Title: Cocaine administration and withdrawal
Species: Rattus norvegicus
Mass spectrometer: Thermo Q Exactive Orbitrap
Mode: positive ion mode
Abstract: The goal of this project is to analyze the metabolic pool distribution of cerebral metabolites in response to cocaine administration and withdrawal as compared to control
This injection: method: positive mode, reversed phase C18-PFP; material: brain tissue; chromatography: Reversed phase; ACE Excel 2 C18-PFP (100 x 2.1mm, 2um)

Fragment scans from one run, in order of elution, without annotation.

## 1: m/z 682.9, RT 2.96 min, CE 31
569.0: 100; 605.4: 91; 568.4: 90; 235.1: 84; 263.1: 65; 617.2: 63; 612.7: 48; 673.4: 46; 606.3: 39; 660.6: 38; 611.3: 34; 642.0: 30; 669.2: 27; 550.0: 26; 562.4: 21; 578.3: 21; 334.1: 18; 449.0: 15; 493.2: 15; 648.5: 14; 599.5: 12; 236.2: 11

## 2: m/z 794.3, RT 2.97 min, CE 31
782.1: 100; 712.7: 78; 783.0: 48; 674.3: 28; 776.7: 28; 732.1: 26; 756.5: 25; 750.4: 25; 691.1: 24; 749.5: 24; 706.8: 24; 543.0: 23; 748.7: 22; 563.2: 20; 755.6: 20; 743.7: 16; 416.2: 14; 545.4: 14; 673.3: 14; 767.4: 12; 733.0: 12; 778.6: 11

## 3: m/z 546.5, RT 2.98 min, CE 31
426.8: 100; 495.7: 71; 235.1: 71; 263.1: 64; 426.2: 52; 512.8: 49; 504.1: 49; 434.9: 45; 440.1: 43; 449.2: 40; 458.9: 38; 509.9: 31; 505.0: 29; 535.8: 28; 448.6: 26; 534.2: 22; 506.2: 21; 375.2: 16; 454.4: 16; 529.7: 14; 493.2: 13; 525.6: 13

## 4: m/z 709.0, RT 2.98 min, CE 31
495.2: 100; 665.1: 88; 237.1: 75; 675.8: 71; 336.2: 54; 659.2: 40; 697.0: 38; 496.3: 26; 679.4: 23; 578.4: 20; 594.4: 20; 671.0: 17; 269.2: 15; 655.7: 14; 220.3: 14; 465.3: 14; 477.3: 12; 337.4: 11; 595.6: 9; 660.1: 9; 577.8: 9; 661.2: 9

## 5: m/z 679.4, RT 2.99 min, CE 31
563.9: 100; 613.7: 62; 235.2: 61; 263.1: 45; 600.5: 40; 601.2: 37; 609.2: 34; 606.6: 26; 668.6: 22; 564.7: 20; 638.4: 19; 655.5: 17; 656.5: 15; 449.3: 15; 669.9: 14; 542.8: 12; 599.3: 12; 430.4: 11; 334.2: 11; 578.2: 10; 264.0: 10; 559.9: 9

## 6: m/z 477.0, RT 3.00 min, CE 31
423.3: 100; 346.2: 69; 337.5: 20; 416.1: 14; 450.8: 13; 268.2: 12; 455.3: 10; 466.3: 9; 259.4: 7; 282.0: 7; 245.1: 7; 424.6: 6; 347.1: 6; 338.3: 6; 323.7: 5; 466.9: 5; 332.2: 5; 458.0: 4; 217.2: 4; 314.9: 4; 422.6: 3; 350.1: 3

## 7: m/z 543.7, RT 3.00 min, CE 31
423.4: 100; 235.2: 76; 492.1: 69; 504.2: 66; 263.1: 65; 426.1: 57; 440.2: 49; 448.6: 43; 449.3: 43; 533.2: 37; 451.1: 32; 455.3: 32; 513.4: 31; 512.6: 31; 434.8: 26; 506.3: 25; 375.2: 20; 426.9: 20; 505.0: 17; 488.5: 16; 450.3: 16; 264.1: 11

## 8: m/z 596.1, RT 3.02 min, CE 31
564.1: 100; 587.1: 40; 582.7: 35; 586.4: 29; 569.0: 25; 562.8: 19; 535.2: 17; 245.2: 16; 568.4: 13; 558.0: 11; 488.6: 10; 534.6: 10; 546.0: 10; 217.2: 9; 530.5: 8; 416.1: 6; 577.9: 6; 576.1: 4; 565.2: 4; 558.7: 4; 528.1: 4; 581.9: 4

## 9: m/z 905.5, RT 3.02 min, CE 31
845.3: 100; 817.8: 56; 812.0: 30; 893.1: 28; 859.5: 27; 893.8: 26; 836.2: 21; 846.3: 20; 732.4: 12; 853.5: 9; 892.0: 8; 542.9: 8; 860.5: 7; 794.0: 7; 818.6: 7; 879.4: 7; 878.4: 6; 832.2: 5; 850.8: 5; 755.7: 5; 854.5: 5; 847.5: 4

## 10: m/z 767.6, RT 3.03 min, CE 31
755.5: 100; 644.7: 55; 736.2: 38; 570.5: 38; 728.2: 34; 520.9: 31; 674.2: 27; 669.8: 23; 681.4: 21; 664.2: 19; 737.1: 18; 687.4: 18; 561.5: 17; 645.4: 15; 556.5: 15; 663.3: 15; 698.8: 15; 606.1: 14; 756.9: 14; 756.3: 14; 682.2: 14; 656.5: 13

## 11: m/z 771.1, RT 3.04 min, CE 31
726.5: 100; 693.5: 47; 717.2: 32; 608.4: 11; 724.3: 11; 720.1: 9; 649.6: 6; 664.6: 5; 746.2: 5; 695.0: 5; 727.7: 4; 721.0: 4; 452.5: 4; 683.9: 4; 699.6: 3; 707.6: 3; 609.4: 3; 687.5: 3; 698.9: 3; 600.8: 3; 749.6: 3; 599.8: 3

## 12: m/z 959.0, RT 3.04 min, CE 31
920.3: 100; 942.4: 54; 919.5: 48; 830.7: 47; 898.7: 47; 945.8: 45; 644.8: 35; 924.6: 32; 664.1: 31; 888.6: 31; 889.3: 31; 915.4: 30; 793.4: 29; 943.7: 28; 852.9: 26; 877.5: 26; 887.3: 24; 824.8: 23; 893.5: 23; 878.6: 22; 836.6: 22; 813.5: 21
